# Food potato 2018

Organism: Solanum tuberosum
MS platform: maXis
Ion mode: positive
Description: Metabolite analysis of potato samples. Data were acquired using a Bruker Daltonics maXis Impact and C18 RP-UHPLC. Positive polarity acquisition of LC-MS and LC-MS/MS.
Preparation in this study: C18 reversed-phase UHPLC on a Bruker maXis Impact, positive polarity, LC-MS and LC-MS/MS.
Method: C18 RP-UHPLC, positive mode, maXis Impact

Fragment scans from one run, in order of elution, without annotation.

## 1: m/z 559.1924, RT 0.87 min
146.0598	11;
159.0916	3;
188.0704	100;
189.0737	14;
205.0969	29;
206.1005	4

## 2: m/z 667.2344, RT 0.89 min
146.0596	8;
188.0704	100;
189.0728	14;
205.0972	31;
206.0999	5

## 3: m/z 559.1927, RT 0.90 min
146.0598	11;
159.0916	4;
188.0706	100;
189.0738	13;
205.0970	28;
206.1001	4

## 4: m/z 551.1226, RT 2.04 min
117.0340	3;
135.0439	8;
145.0280	6;
163.0387	100;
164.0420	11;
231.0165	4;
237.0079	3;
249.0268	4;
255.0166	3;
273.0298	6;
323.0411	4;
393.0481	5;
405.0705	3;
411.0580	16;
429.0706	16

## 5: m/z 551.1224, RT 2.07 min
135.0442	5;
145.0275	8;
163.0387	100;
164.0408	8;
249.0301	4;
255.0183	4;
273.0274	11;
369.0474	3;
374.0730	4;
387.0618	4;
393.0487	7;
405.0703	6;
411.0598	13;
429.0689	17;
430.0700	4;
447.0785	3

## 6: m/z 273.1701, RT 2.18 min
84.0826	7;
112.1129	20;
123.0439	100;
124.0457	7;
126.1311	12;
129.1049	7;
129.1423	4;
137.0596	8;
143.0012	5;
165.0531	9;
222.1131	14;
223.1146	5;
236.1238	11

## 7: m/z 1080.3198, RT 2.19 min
163.0387	100;
164.0416	10;
355.1014	40;
356.1050	8;
377.0836	28;
378.0862	3;
747.1441	4

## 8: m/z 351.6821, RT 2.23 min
84.0817	4;
110.0717	4;
117.0335	6;
135.0434	19;
136.0750	16;
145.0276	13;
156.0771	7;
163.0387	100;
164.0424	4

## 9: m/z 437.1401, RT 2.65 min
107.0485	19;
129.1007	6;
139.0374	100;
140.0410	8;
145.0633	4;
149.0581	29;
150.0602	3;
169.0479	4;
191.0683	15;
233.0769	4;
275.0869	31

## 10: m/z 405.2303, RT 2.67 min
72.0818	6;
86.0964	5;
114.0909	8;
132.1004	22;
159.1113	100;
160.1141	7;
173.1267	27;
187.1056	17;
201.1205	6;
219.1315	25

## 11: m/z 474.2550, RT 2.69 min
123.0429	11;
165.0530	11;
222.1101	100;
223.1132	14;
236.1255	9;
293.1830	5;
457.2304	3;
474.2549	54

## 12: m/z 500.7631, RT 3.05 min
86.0960	11;
129.1005	6;
130.0635	15;
132.0786	11;
141.1006	4;
157.1315	27;
158.0899	6;
158.1348	3;
159.0896	100;
160.0927	12;
170.0577	25;
171.0602	3;
172.0687	3;
175.1167	12;
177.0524	12;
185.1257	5;
186.0847	5;
199.0835	4;
227.0781	8;
229.0901	7;
243.1414	4;
244.1044	8;
255.1039	3;
257.1570	5;
270.1194	4;
300.1262	3;
300.1624	6;
314.1780	4;
323.1082	3;
371.1992	6;
400.1904	15;
400.6922	6;
428.2203	7;
445.2468	5;
485.2396	3

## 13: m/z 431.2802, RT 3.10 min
72.0813	23;
86.0963	5;
101.0697	4;
110.0700	5;
120.0789	7;
128.1055	17;
129.1012	13;
132.1009	6;
136.0743	11;
138.0891	4;
155.1152	11;
173.1258	100;
174.1295	11;
183.1106	52;
184.1128	6;
201.1208	38;
202.1227	5;
231.1666	21;
237.1306	4;
282.1772	8

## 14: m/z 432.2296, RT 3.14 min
84.0797	4;
86.0972	5;
110.0693	4;
120.0794	10;
129.1004	11;
136.0744	6;
147.0410	3;
173.1259	3;
283.0550	4;
430.3260	100

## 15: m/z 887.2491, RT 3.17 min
271.0561	100;
272.0595	16;
433.1071	13;
434.1100	4;
725.1976	20;
726.2008	8;
887.2489	7

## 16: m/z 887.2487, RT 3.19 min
271.0562	100;
272.0594	16;
433.1070	13;
434.1105	3;
725.1978	19;
726.2018	8;
887.2480	7

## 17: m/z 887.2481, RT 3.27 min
271.0559	100;
272.0594	17;
433.1063	17;
434.1099	4;
725.1970	20;
726.2001	9;
887.2474	10

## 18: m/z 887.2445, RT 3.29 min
271.0550	100;
272.0584	18;
433.1051	17;
434.1084	4;
725.1946	19;
726.1982	8;
887.2447	9

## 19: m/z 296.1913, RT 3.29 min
84.0801	15;
86.0955	3;
103.0529	16;
104.0552	3;
120.0789	100;
121.0822	9;
129.0995	55;
130.1034	5;
197.1617	4;
200.1357	4;
224.1741	5;
270.1748	4

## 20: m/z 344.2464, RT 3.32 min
72.0803	36;
86.0952	100;
87.0977	9;
120.0771	6;
132.0993	11;
185.1599	94;
186.1643	6;
213.1551	8;
231.1647	17

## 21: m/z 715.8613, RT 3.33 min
86.0957	23;
129.0643	10;
129.0993	10;
144.0723	10;
157.1294	100;
158.1314	10;
172.0663	47;
183.1451	9;
185.1236	45;
204.0936	8;
211.1396	9;
215.1070	8;
226.0775	13;
228.1278	10;
243.1027	37;
271.0541	16;
299.1646	18;
300.1640	9;
311.1634	12;
313.1418	13;
314.1396	18;
354.1312	7;
356.1848	26;
382.1982	10;
399.2249	15;
427.2181	11;
530.2886	11;
614.8013	8;
615.2974	7;
623.8002	17;
624.3009	9;
677.3548	15;
706.8540	9;
707.3537	13;
707.8519	8;
715.8612	24

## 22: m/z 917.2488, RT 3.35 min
271.0531	100;
272.0566	16;
301.0631	25;
302.0667	4;
433.1023	17;
434.1055	4;
463.1117	4;
755.1993	21;
756.2036	9;
917.2477	11

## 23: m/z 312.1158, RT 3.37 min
117.0311	26;
134.0325	4;
145.0249	100;
146.0292	6;
149.0559	22;
177.0506	97;
178.0531	8

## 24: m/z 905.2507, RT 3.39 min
111.0420	3;
121.0257	35;
147.0405	100;
148.0440	9;
169.0445	3;
271.0537	52;
272.0568	8;
275.0849	42;
276.0878	8;
289.0636	95;
290.0674	15;
293.0950	67;
294.0985	12;
313.0629	6;
433.1034	9;
725.1911	8;
726.1902	3

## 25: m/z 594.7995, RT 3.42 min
120.0785	5;
129.0994	6;
136.0725	4;
287.0490	100;
288.0519	18;
486.2449	7;
539.2463	4;
594.7995	6

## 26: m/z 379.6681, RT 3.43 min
72.0814	4;
84.0436	3;
84.0804	4;
86.0955	8;
102.0533	6;
104.0511	13;
110.0691	38;
120.0784	100;
121.0813	11;
129.0989	7;
146.0616	6;
155.0878	3;
172.1121	5;
173.1157	6;
174.1078	3;
176.1146	8;
202.1050	4;
217.1320	6;
218.1351	6;
219.1428	12;
231.1197	10;
247.1247	4;
258.0931	3;
275.1186	10;
279.1628	7

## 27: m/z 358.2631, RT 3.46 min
86.0958	100;
87.0990	5;
120.0808	3;
129.0984	4;
132.1009	8;
199.1758	35;
200.1777	4;
227.1686	6;
245.1811	20

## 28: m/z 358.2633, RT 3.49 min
86.0963	100;
87.0997	4;
120.0778	3;
123.1159	3;
143.0902	5;
159.0628	5;
199.1772	60;
200.1774	4;
202.1016	6;
216.1167	6;
227.1720	8;
245.1803	13

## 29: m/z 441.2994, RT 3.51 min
72.0811	4;
86.0959	29;
116.0690	40;
185.1617	100;
186.1646	12;
213.1559	61;
214.1589	8;
229.1506	30;
326.2383	3

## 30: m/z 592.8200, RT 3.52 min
86.0962	14;
120.0785	5;
129.1000	15;
130.0625	12;
132.0774	10;
136.0733	14;
157.1306	26;
158.1348	3;
159.0890	100;
160.0919	10;
170.0569	17;
185.1256	7;
185.1634	3;
201.1199	4;
227.0779	5;
229.0887	5;
243.1398	3;
244.1037	15;
270.1191	5;
287.0504	3;
296.1693	3;
300.1617	6;
315.1390	7;
342.2052	5;
359.2332	4;
428.2214	9;
492.2488	16;
492.7498	11;
500.7609	8;
501.2637	6;
572.3375	3
